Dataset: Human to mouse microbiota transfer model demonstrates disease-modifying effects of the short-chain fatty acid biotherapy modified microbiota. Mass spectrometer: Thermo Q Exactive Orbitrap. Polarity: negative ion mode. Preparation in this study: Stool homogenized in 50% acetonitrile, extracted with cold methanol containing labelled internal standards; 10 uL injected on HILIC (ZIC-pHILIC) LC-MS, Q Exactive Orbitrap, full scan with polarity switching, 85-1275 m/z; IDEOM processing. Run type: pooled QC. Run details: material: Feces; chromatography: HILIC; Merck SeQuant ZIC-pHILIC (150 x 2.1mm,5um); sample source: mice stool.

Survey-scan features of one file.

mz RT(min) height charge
217.036 11.77 5.1e5 -
269.078 11.77 4.9e5 -
138.067 11.77 3.7e5 -
414.139 11.77 3.5e5 -
295.049 11.77 2.9e5 -
274.141 11.78 1.9e6 -
347.146 11.78 1.2e6 1
371.144 11.78 3.1e5 -
257.126 11.78 3.0e5 -
318.083 11.80 2.7e6 -
267.072 11.80 2.5e6 -
225.099 11.80 1.3e6 -
293.088 11.80 8.3e5 -
123.045 11.80 3.4e5 -
173.008 11.80 3.3e5 -
416.214 11.80 3.2e5 -
387.188 11.80 2.8e5 -
164.035 11.82 3.1e5 -
342.118 11.83 5.2e5 -
174.041 11.83 3.8e5 -
339.192 11.83 3.4e5 -
323.124 11.83 2.7e5 -
273.109 11.85 1.1e6 -
329.147 11.85 9.7e5 -
313.056 11.85 5.2e5 -
289.056 11.85 2.9e5 -
251.056 11.85 2.8e5 -
346.162 11.86 6.8e5 -
432.150 11.86 4.7e5 -
184.968 11.86 4.6e5 -
349.162 11.88 4.7e5 -
453.150 11.88 3.7e5 -
220.039 11.89 1.9e6 -
319.115 11.89 1.0e6 1
299.124 11.89 3.1e5 -
373.173 11.91 6.6e5 -
152.996 11.91 5.6e5 -
234.038 11.91 3.0e5 -
431.082 11.92 9.6e5 -
121.050 11.92 8.0e5 -
